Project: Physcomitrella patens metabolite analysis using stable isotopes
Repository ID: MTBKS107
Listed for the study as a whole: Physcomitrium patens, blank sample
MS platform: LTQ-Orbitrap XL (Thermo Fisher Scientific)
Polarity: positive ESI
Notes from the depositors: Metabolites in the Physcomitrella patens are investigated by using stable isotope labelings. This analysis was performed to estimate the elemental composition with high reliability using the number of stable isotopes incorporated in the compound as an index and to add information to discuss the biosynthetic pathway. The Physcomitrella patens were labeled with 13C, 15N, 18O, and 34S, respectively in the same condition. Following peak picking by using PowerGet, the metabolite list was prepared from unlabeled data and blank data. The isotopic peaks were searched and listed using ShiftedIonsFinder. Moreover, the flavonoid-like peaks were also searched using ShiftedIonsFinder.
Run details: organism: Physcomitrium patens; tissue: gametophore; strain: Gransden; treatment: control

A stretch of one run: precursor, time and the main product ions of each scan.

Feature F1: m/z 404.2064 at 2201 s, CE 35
dominant: [386.9571]

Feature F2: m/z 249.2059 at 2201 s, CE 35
dominant: [173.1220]
intermediate: [115.0373	117.0516]
minor: [174.9971	231.1308]

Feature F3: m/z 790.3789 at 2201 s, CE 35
dominant: [360.1297	543.3826	607.8188	736.4778	743.4586	744.4169]
intermediate: [637.7390	702.4838	754.8474	758.8220]

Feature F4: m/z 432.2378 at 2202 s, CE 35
dominant: [387.0708]
minor: [263.1250	267.0356	281.1075	369.1567]

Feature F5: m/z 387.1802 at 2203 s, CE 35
dominant: [263.0312	281.0509]
intermediate: [119.1533	127.0591	233.0195	245.1054	265.1868	369.1446]
minor: [137.1656	145.0168	203.2354]

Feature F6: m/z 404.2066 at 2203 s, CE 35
dominant: [387.0205]
intermediate: [386.3633]

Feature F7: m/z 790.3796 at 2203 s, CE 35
dominant: [591.1218	602.4935	771.5018	772.4953]
intermediate: [387.1479	404.1868	499.0513	551.3821	581.4621	595.0603	678.3528	719.5102	744.3933	757.7872]

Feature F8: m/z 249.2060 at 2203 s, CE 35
dominant: [173.0333]
intermediate: [114.9537]
minor: [117.0197	174.9649	230.9588]

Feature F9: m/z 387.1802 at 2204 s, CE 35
dominant: [262.9226	281.0425]
intermediate: [127.0494	137.1197	145.0650	232.9766	245.1200	265.1277]
minor: [203.0886	223.2058	263.9821	282.1423	369.0737]

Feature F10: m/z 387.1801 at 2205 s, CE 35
dominant: [263.0166	281.0389]
intermediate: [119.1450	127.1130	145.0386	232.9103	245.0588	265.0873	369.0786]
minor: [137.1064	202.9959]

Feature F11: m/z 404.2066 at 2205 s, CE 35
dominant: [387.0587]
intermediate: [386.4523]

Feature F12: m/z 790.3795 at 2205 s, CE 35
dominant: [772.5497]
intermediate: [387.0428	403.7206	457.8106	509.3237	566.1733	577.1385	605.9080	661.2461	678.2939	692.3696	754.2682	771.6834]

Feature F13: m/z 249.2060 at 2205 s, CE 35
dominant: [172.9773]
intermediate: [114.9947	117.0834]
minor: [101.0279	174.8473	230.9860]

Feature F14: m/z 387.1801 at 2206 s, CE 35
dominant: [262.9833	281.0200]
intermediate: [119.1013	127.0433	145.0094	233.0725	245.0231	265.0986]
minor: [137.1139	203.0957	223.0582	264.0047	282.0692	369.1156]

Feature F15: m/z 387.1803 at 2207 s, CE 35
dominant: [262.9407	281.0277]
intermediate: [119.1458	127.1171	144.9960	233.0250	245.0185	265.1249	369.1687]
minor: [137.1401	203.0833]

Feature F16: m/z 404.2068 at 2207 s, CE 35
dominant: [387.0339]
intermediate: [386.3431]

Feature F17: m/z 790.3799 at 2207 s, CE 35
dominant: [771.3271	772.3412]
intermediate: [323.1037	371.2352	403.9503	524.6113	668.4481	674.3450	677.7274	692.7817	746.7435	758.4948]

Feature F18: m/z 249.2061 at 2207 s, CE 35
dominant: [172.9992]
intermediate: [114.9764]
minor: [101.0470	117.0953	175.1127	231.0453]

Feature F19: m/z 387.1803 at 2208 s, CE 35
dominant: [262.9820	280.9897]
intermediate: [119.1412	127.0429	137.1466	145.0008	233.0716	245.1189	265.1639]
minor: [202.9711	223.2147	369.2752]

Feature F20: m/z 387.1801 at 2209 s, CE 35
dominant: [263.1078	280.9773]
intermediate: [119.0974	127.0175	145.0799	233.0663	245.0720	265.0856	369.0668]
minor: [137.1132	203.0886	223.2629]

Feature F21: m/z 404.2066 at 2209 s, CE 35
dominant: [386.9936]
intermediate: [386.2954]

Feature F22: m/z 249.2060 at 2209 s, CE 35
dominant: [172.9733]
intermediate: [115.0674]
minor: [101.0621	117.0353	174.9187	231.2144]

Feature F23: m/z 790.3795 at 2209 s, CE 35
dominant: [772.3814]
intermediate: [372.4473	404.3156	406.7308	634.3914	669.2807	725.5790	726.6927	730.8248	740.2988	766.6563	770.6790	771.6711	773.6063]

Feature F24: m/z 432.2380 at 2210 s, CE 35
dominant: [387.0122]
minor: [263.0405	267.1382	281.0291	369.2119]

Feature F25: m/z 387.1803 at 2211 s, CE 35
dominant: [262.9579	280.9703]
intermediate: [119.0921	127.0813	145.0969	233.0158	245.0385	265.2167	369.1678]
minor: [137.1517	173.2064	203.0463]

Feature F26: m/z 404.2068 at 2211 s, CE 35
dominant: [387.0578]
intermediate: [386.4256]

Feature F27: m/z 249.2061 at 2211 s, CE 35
dominant: [172.9926]
intermediate: [115.1048]
minor: [101.0074	117.0863	175.0191	231.0866]

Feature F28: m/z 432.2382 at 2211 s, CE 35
dominant: [387.0368]
minor: [263.0957	267.0806	281.1592	369.1410]

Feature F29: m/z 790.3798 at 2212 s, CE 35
dominant: [771.0870]
intermediate: [291.2567	368.2413	488.2244	514.4504	573.8875	604.6889	625.3476	643.7469	670.7116	677.3943	727.1547	746.1363	772.0388]

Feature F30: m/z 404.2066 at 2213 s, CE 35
dominant: [387.0377]
intermediate: [386.4376]

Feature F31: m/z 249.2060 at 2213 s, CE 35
dominant: [172.9982]
intermediate: [115.0507]
minor: [117.0537	174.8869	230.9576]

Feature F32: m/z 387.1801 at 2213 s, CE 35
dominant: [263.0045	281.0687]
intermediate: [127.1264	145.1481	232.9548	245.0563	265.1920	369.1548]
minor: [137.0850	203.1407	223.2643]

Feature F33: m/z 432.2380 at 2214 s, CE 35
dominant: [387.0482]
minor: [263.0711	267.1260	281.0963	369.2173]

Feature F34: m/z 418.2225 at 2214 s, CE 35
dominant: [386.9944]
minor: [267.1873	281.0848	369.1759]

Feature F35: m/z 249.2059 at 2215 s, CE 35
dominant: [172.9880]
intermediate: [114.9715]
minor: [116.9899	231.0745]

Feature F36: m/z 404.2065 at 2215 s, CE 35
dominant: [386.9871]

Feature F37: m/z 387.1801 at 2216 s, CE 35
dominant: [262.9391	281.0363]
intermediate: [127.0927	137.1499	145.0738	233.1371	245.1271	265.2123	369.1293]
minor: [173.0261	203.0424	223.1564]

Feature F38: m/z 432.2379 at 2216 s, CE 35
dominant: [387.0629]
minor: [263.0210	267.0341	281.1589	369.1915]

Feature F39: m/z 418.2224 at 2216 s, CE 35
dominant: [387.0438]
minor: [267.1607	281.0509	369.1577]

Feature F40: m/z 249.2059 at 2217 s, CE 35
dominant: [172.9988]
intermediate: [114.9471]
minor: [116.9687	175.0705	230.8832]

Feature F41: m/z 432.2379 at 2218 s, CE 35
dominant: [387.0605]
minor: [267.1767	281.1739	369.1619]

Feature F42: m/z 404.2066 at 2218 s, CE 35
dominant: [386.9422]
minor: [341.3353	355.1642]

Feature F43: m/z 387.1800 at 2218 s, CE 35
dominant: [263.1057	281.0124]
intermediate: [127.0520	145.0685	233.0479	245.0619	265.1739	369.2403]
minor: [137.1582	203.1225	223.2328]

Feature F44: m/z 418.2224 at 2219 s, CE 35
dominant: [387.0509]
minor: [281.1995	369.1171]

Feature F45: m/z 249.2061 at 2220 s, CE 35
dominant: [172.9924]
intermediate: [115.0569]
minor: [101.0533	117.0641	231.1226]

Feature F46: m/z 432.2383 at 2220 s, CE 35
dominant: [387.0132]
minor: [263.0376	267.0643	281.1216	369.0916]

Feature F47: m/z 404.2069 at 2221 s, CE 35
dominant: [387.0773]
intermediate: [341.2534	355.0757	386.4638]

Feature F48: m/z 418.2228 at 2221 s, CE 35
dominant: [387.1145]
minor: [281.0228	355.0782	369.0827]

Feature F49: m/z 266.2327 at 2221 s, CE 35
dominant: [249.1262]
minor: [250.9990]

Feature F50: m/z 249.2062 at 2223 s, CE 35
dominant: [172.9871]
intermediate: [115.1519	116.9872]
minor: [174.8417	230.9675]

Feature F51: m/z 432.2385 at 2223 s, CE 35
dominant: [387.0829]
minor: [263.1646	267.1510	281.1269	369.0880]

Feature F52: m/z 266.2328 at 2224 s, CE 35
dominant: [249.1636]
minor: [220.1418	251.0234	256.8796]

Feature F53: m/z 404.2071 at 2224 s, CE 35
dominant: [387.0580]
intermediate: [341.3563	355.1008]
minor: [337.2870	359.1232	385.7850]

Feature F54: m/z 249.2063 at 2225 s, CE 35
dominant: [115.1229]
intermediate: [100.8884	117.1256	174.9395	230.9941]

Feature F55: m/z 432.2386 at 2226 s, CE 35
dominant: [386.9764]
minor: [280.9937	369.1317]

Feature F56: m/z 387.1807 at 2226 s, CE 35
dominant: [263.0358	281.0331]
intermediate: [127.0623	137.1268	145.0172	232.9445	245.0278	265.1493	369.1656]
minor: [135.0759	203.1807	214.7673	341.3732	368.3046]

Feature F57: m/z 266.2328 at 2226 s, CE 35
dominant: [249.2471]
minor: [165.0681	251.0615]

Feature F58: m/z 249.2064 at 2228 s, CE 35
dominant: [173.1352]
intermediate: [115.0610]
minor: [117.1593	175.0945	231.0406]

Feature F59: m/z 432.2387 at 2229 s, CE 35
dominant: [387.0652]
minor: [267.2016	281.1125	369.2527]

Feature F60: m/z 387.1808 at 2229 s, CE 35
dominant: [263.0827	281.1122]
intermediate: [119.0837	127.0851	145.0212	233.0516	265.0950	368.6915	369.3723]
minor: [137.1118	203.1437	223.0872	245.1662	341.0265]

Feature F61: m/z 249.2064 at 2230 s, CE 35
dominant: [172.9851]
intermediate: [115.1129	117.0823]
minor: [174.9845	230.9780]

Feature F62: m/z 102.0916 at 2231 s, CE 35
dominant: [60.1503	81.6513]
intermediate: [90.3993]
minor: [74.2160]

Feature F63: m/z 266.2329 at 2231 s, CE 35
dominant: [249.1597]
intermediate: [251.1177]
minor: [149.1409	220.1557	221.9570	225.1167]

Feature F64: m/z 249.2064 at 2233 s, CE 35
dominant: [173.0288]
intermediate: [114.9663	117.1113]
minor: [101.1341	175.1138	230.9713]

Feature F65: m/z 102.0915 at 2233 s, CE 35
dominant: [81.6687]
intermediate: [60.1260	90.4469]
minor: [74.1786]

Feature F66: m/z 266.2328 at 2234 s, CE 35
dominant: [249.0810]
intermediate: [248.2093]
minor: [205.8120	220.2199	225.1228	251.0587]

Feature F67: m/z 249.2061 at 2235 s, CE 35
dominant: [172.9904]
minor: [100.9561	174.9766	230.9509]

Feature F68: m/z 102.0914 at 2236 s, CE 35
dominant: [60.1357	81.5895]
intermediate: [90.4320]
minor: [74.1981]

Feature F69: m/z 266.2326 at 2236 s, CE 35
dominant: [249.1603]
intermediate: [248.2681]
minor: [238.1645	251.0539]

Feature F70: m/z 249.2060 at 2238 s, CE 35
dominant: [173.0853]
intermediate: [114.9489	117.0542]
minor: [101.1334	175.0711	207.0234	230.8678]

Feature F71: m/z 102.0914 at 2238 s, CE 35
dominant: [60.1566	81.6695]
intermediate: [90.4161]
minor: [74.2302]

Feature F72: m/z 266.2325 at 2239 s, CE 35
dominant: [249.1013]
minor: [220.2184	224.2420	225.1930	230.1534	251.0488]

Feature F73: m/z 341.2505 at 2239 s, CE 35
dominant: [323.2140]
minor: [121.1289	135.1627	247.2346	305.2372]

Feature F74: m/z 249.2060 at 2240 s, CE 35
dominant: [173.0171]
minor: [101.0157	117.1087	174.9720	231.0694]

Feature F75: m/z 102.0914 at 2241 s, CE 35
dominant: [81.6893]
intermediate: [60.1582	90.5069]
minor: [74.1777	89.8228]

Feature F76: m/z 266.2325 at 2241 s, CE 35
dominant: [249.1077]
intermediate: [248.2442	251.0729]
minor: [202.2581	225.0543	234.9547	256.8985]

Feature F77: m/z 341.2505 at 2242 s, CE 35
dominant: [323.1988]
minor: [135.1405	247.2530]

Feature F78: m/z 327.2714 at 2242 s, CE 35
dominant: [309.1312]
minor: [129.0313	143.0622	199.1877	213.2332	227.1673	281.1486	291.2475]

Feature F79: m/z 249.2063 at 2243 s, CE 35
dominant: [173.0167]
intermediate: [115.0691]
minor: [101.0278	231.0606]

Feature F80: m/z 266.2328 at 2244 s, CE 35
dominant: [249.1323]
minor: [196.1566	220.1122	224.1849	225.0807	238.1521	246.0288	250.1946	250.9729]

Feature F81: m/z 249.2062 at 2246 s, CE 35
dominant: [173.0603]
intermediate: [114.9479	117.0816]
minor: [174.9828	207.1211	231.0948]

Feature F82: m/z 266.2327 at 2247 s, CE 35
dominant: [249.0497]
minor: [224.1343	251.0699]

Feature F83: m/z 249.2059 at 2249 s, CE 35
dominant: [172.9923]
intermediate: [115.0844]
minor: [113.9989	175.0951	207.1626	230.8768]

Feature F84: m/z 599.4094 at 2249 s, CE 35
dominant: [507.3663]
intermediate: [581.3685]
minor: [221.1179	233.2412	286.3109	299.3473	364.3687	377.2251	391.2101	415.1716	441.2654	489.2787	493.2888	563.4279]

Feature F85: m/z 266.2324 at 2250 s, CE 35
dominant: [249.1632]
intermediate: [248.3096	251.0995]
minor: [208.1120	219.1021	220.1988	224.2042	238.0625]

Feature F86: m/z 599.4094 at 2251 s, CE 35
dominant: [507.3403]
intermediate: [221.1265	508.3804	581.3207	582.4716]
minor: [233.2726	281.2160	299.2250	359.2824	364.3171	365.3383	377.3235	441.2908	563.3687]

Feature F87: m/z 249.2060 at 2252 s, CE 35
dominant: [173.0568]
intermediate: [114.9535	117.0462]
minor: [101.0018	175.1145	231.0904]

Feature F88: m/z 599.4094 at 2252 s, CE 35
dominant: [507.3210	508.4092	581.4003]
intermediate: [221.1482	377.2040	563.4557	582.4090]
minor: [209.2599	299.3104	364.2529	365.3188	441.3582	442.3164	564.3863]

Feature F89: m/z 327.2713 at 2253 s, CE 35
dominant: [309.1993]
minor: [213.2222	227.1582	249.2123	291.2377]

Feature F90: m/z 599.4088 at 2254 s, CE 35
dominant: [507.3090]
intermediate: [221.1071	508.3746	581.3494	582.4388]
minor: [281.3091	359.2208	377.2498	391.2972	415.3554	441.2526	489.3984	493.3502	563.3750]

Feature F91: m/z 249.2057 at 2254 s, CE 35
dominant: [173.0361]
intermediate: [114.9694	231.0194]
minor: [101.1035	174.9368]
